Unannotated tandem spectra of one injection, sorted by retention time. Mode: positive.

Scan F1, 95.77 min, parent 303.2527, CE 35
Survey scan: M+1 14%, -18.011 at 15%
m/z | rel. int. (%)
285.2461 | 100

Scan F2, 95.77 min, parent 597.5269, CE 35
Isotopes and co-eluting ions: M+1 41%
m/z | rel. int. (%)
164.8363 | 7
281.1594 | 8
295.1800 | 14
311.2861 | 11
315.2695 | 11
339.3478 | 9
347.0955 | 7
351.3161 | 18
369.3445 | 55
376.2464 | 8
385.9127 | 11
397.4354 | 6
469.9396 | 7
517.2856 | 7
521.0356 | 7
523.6312 | 100
537.7907 | 14
541.0137 | 40
563.0908 | 13
578.2701 | 10
579.6721 | 21
588.4901 | 18

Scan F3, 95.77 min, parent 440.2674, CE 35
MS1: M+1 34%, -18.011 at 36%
m/z | rel. int. (%)
170.9008 | 9
172.7858 | 10
175.0935 | 10
188.2142 | 10
225.2549 | 5
281.2572 | 5
281.9646 | 27
291.3193 | 17
339.2055 | 33
350.0910 | 14
352.3772 | 9
353.4319 | 14
367.2923 | 7
371.3645 | 30
372.0090 | 7
376.2237 | 19
387.4008 | 13
390.7359 | 16
399.1465 | 48
421.3520 | 5
422.1308 | 100
425.3284 | 7

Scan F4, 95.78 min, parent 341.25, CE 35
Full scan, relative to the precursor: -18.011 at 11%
m/z | rel. int. (%)
132.9600 | 2
143.0077 | 7
147.1390 | 2
149.0546 | 2
159.0113 | 9
169.0938 | 2
211.0249 | 7
215.1515 | 2
217.1703 | 2
320.3560 | 3
323.2758 | 100
324.1078 | 5
324.9195 | 2

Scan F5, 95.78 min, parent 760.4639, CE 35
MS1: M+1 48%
m/z | rel. int. (%)
269.0825 | 7
368.0839 | 6
374.0621 | 5
416.8141 | 4
463.0853 | 7
507.2397 | 6
587.3857 | 2
636.9213 | 9
639.3676 | 33
643.9816 | 2
668.2266 | 6
699.5439 | 10
725.0557 | 15
731.5137 | 5
742.8779 | 100
743.5684 | 84

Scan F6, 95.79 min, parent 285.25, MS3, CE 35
m/z | rel. int. (%)
80.7526 | 5
82.9998 | 3
84.9635 | 7
88.8967 | 2
95.0318 | 30
96.8514 | 16
98.9170 | 3
109.0671 | 53
111.0703 | 18
112.9430 | 3
116.8706 | 12
123.0773 | 15
126.9875 | 2
131.0626 | 5
136.9827 | 24
138.9638 | 6
151.0744 | 9
173.3355 | 7
192.9836 | 10
211.0371 | 84
229.3157 | 100
257.4566 | 4

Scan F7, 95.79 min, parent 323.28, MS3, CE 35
m/z | rel. int. (%)
125.2294 | 10
143.0109 | 15
156.9718 | 14
169.0243 | 14
183.0472 | 7
185.1721 | 24
217.2168 | 7
241.3327 | 26
247.1733 | 56
263.3545 | 12
269.5920 | 36
278.7632 | 11
281.5022 | 17
287.2743 | 29
295.4143 | 13
305.3224 | 100

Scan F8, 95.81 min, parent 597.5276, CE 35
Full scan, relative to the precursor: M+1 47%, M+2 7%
m/z | rel. int. (%)
211.2150 | 3
228.0014 | 6
327.3147 | 5
369.2863 | 10
471.3353 | 4
523.6277 | 100
541.3286 | 14
544.1226 | 8
551.5081 | 10
563.7509 | 6
574.5762 | 12
579.2308 | 10

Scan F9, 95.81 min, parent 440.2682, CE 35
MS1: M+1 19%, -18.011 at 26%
m/z | rel. int. (%)
166.0593 | 9
177.2111 | 13
297.1170 | 8
311.3676 | 14
313.3678 | 9
334.1412 | 21
341.8410 | 18
343.3006 | 14
351.4052 | 11
353.1282 | 23
357.2132 | 11
368.7677 | 13
386.9092 | 11
391.1962 | 28
394.1953 | 21
398.9669 | 29
404.0569 | 42
404.7469 | 41
422.3597 | 100
423.3759 | 10
425.1947 | 15
431.4218 | 18

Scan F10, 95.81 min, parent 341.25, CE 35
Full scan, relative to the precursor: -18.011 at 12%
m/z | rel. int. (%)
122.9973 | 2
135.1456 | 5
143.0706 | 4
144.0699 | 3
152.8309 | 4
160.9658 | 3
169.0070 | 13
187.0408 | 9
196.9044 | 3
210.9657 | 11
215.1972 | 4
220.9538 | 2
229.0265 | 3
232.9271 | 3
247.2617 | 9
300.9084 | 3
305.3593 | 4
313.1144 | 3
323.2557 | 100
326.6539 | 2

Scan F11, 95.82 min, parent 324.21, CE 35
m/z | rel. int. (%)
212.1549 | 3
268.1378 | 100
302.6824 | 3
306.2656 | 5

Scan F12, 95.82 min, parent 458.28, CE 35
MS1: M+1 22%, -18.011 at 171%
m/z | rel. int. (%)
169.2155 | 3
177.0541 | 3
211.0534 | 2
353.1688 | 3
382.3943 | 3
408.7727 | 3
439.0053 | 3
440.2339 | 12
441.2802 | 100

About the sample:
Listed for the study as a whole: food metagenome, blank sample
Acquired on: LTQ-FT (Thermo Fisher Scientific)
This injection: organism: food metagenome; food: Liquid milk
Data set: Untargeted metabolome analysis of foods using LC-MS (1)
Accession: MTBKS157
